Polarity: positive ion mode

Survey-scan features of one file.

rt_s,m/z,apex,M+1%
1006,675.639,2.3e1,-
1006,598.523,1.6e1,-
1006,485.392,1.2e1,-
1007,603.568,4.5e1,-
1007,609.601,3.5e1,-
1007,666.667,3.4e1,-
1007,536.517,3.2e1,-
1007,313.242,3.1e1,-
1007,520.490,2.3e1,-
1007,583.599,2.3e1,-
1007,498.510,2.0e1,-
1007,436.360,1.8e1,-
1007,557.600,1.1e1,-
1007,537.517,3.1e1,-
1007,371.298,2.9e1,-
1007,102.131,2.8e1,-
1007,551.525,2.5e1,-
1008,636.648,5.1e1,-
1008,610.628,5.0e1,-
1008,406.339,4.2e1,-
1008,617.580,3.9e1,-
1008,597.623,2.3e1,-
1008,501.397,1.6e1,-
1008,616.585,3.4e1,-
1008,642.601,3.3e1,-
1008,385.294,2.9e1,-
1008,626.583,2.9e1,-
1008,708.514,1.7e1,-
1008,609.515,1.5e1,-
1008,517.439,1.5e1,-
1009,540.553,3.7e1,-
1009,672.648,3.5e1,-
1009,751.518,2.4e1,-
1009,547.495,2.4e1,-
1009,645.614,2.3e1,-
1009,112.016,1.2e1,-
1009,105.956,1.2e1,-
1009,589.548,3.8e1,-
1009,561.518,2.6e1,-
1009,684.640,2.4e1,-
1009,611.647,2.3e1,-
1009,546.506,2.2e1,-
1009,698.653,2.0e1,-
1009,484.382,1.4e1,-
1010,562.549,3.3e1,-
1010,522.506,2.9e1,-
1010,526.531,2.7e1,-
1010,443.340,2.7e1,-
1010,564.206,2.6e1,-
1010,655.591,2.5e1,-
1010,639.664,2.1e1,-
1010,129.992,1.9e1,-
1010,630.595,4.6e1,-
1010,602.572,4.2e1,-
1010,577.556,3.6e1,-
1010,668.622,3.5e1,-
1010,641.595,3.1e1,-
1010,533.480,2.0e1,-
1010,585.522,1.7e1,-
1010,265.970,1.6e1,-
1010,102.093,1.6e1,-
1011,552.186,4.5e1,-
1011,543.126,4.1e1,-
1011,524.515,3.5e1,-
1011,588.551,3.4e1,-
1011,574.540,3.1e1,-
1011,558.100,2.2e1,-
1011,528.554,1.6e1,-
1011,503.432,1.5e1,-
1011,511.512,1.4e1,-
1011,687.660,1.3e1,-
1011,521.146,1.1e1,-
1011,617.588,3.3e1,-
1011,567.561,3.0e1,-
1011,670.626,2.8e1,-
1011,399.311,2.6e1,-
1011,587.541,2.4e1,-
1011,543.451,2.0e1,-
1011,707.486,1.6e1,-
1011,685.655,1.3e1,-
1011,625.671,1.2e1,-
1012,631.605,3.5e1,-
1012,406.332,3.4e1,38
1012,539.534,2.9e1,-
1012,716.705,2.5e1,-
1012,605.433,2.1e1,-
1012,720.737,2.1e1,-
1012,112.091,1.9e1,-
1012,494.464,1.7e1,-
1012,579.566,4.6e1,-
1012,568.584,4.2e1,-
1012,619.600,3.8e1,-
1012,659.619,3.0e1,-
1012,528.430,2.5e1,-
1013,564.549,4.9e1,-
1013,650.646,4.6e1,-
1013,429.323,3.4e1,-
1013,584.617,2.1e1,-
1013,490.427,1.4e1,-
1013,593.576,4.9e1,-
